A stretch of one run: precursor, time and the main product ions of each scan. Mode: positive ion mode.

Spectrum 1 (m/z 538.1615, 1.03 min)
strong (>30%): 505.0483 521.0972
medium (5-30%): 282.0671 283.0545 519.8040
weak (<5%): 281.0232 298.8919 452.9514 492.9409 493.9641 504.1859

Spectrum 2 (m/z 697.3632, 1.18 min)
strong (>30%): 323.3206 652.9232 679.2448 680.2718
medium (5-30%): 221.0435 305.2689 340.0488 483.9684 512.5614 577.7623 599.8154 608.8905 612.9063 634.9709

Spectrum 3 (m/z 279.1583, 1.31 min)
strong (>30%): 204.9602
medium (5-30%): 148.9654 166.9093 261.1901
weak (<5%): 220.9780 223.0840 234.8843 243.2778 262.0615

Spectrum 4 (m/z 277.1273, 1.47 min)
strong (>30%): 203.0091 259.2778
medium (5-30%): 171.0553 179.1360 197.1174 202.0206 207.1575 231.0929 232.2238 235.1406 241.2738 245.1591 249.1383
weak (<5%): 158.9994

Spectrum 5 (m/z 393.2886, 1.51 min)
strong (>30%): 148.9646 149.9259 280.0757 281.0645 375.0975
medium (5-30%): 113.0793 114.1356 150.9914 262.0390 279.0237 330.0801 347.8750 348.6900 376.0551

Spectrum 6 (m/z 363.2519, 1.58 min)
strong (>30%): 99.1053 247.0197
medium (5-30%): 148.9560 265.0571 344.7896 345.7032
weak (<5%): 261.2240 302.9715 318.8175

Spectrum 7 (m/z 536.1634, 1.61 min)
strong (>30%): 149.0444 281.0503 299.0609 415.0346
medium (5-30%): 167.0546 221.0833 223.0629 239.0934 326.9655 341.0168 344.9748 359.0269
weak (<5%): 128.9530 225.0421

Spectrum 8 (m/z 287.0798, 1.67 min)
strong (>30%): 177.0873
medium (5-30%): 241.9675 269.1035 270.2637
weak (<5%): 173.0781 174.9702 179.1575 187.0745 207.0824 227.1386 231.1894 241.0311 242.9957 245.2234

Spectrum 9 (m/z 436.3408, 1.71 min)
strong (>30%): 391.2137
medium (5-30%): 322.9271 323.9561 324.9103 418.2240
weak (<5%): 373.1096 392.1452 419.2564

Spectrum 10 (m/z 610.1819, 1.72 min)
strong (>30%): 221.0833 285.0087 355.0686
medium (5-30%): 149.0444 239.0935 281.0503 299.0610 400.9834 415.0348 418.9939
weak (<5%): 167.0541 225.0423 266.9980 344.9731

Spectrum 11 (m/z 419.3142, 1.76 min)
strong (>30%): 127.0702 275.1194 293.1131
medium (5-30%): 148.9448 374.8448 401.1711
weak (<5%): 284.9390 289.1264 356.2647 358.8454 374.1734 376.9896 402.0643

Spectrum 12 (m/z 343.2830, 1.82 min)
strong (>30%): 231.0844 243.1118 280.1189 325.0235
medium (5-30%): 101.0137 119.0345 142.9554 262.1907 298.2502 298.8584 301.1101 307.0985 326.1860 327.0248

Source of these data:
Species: Mus musculus
Mass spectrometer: LTQ Orbitrap Velos
Time: 6 days
Material: brain cortex
Extract: MPLEx chloroform/methanol, lipid phase
Treatment: mock (PBS)
Method: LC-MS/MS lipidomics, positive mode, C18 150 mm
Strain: C57BL/6J
Study: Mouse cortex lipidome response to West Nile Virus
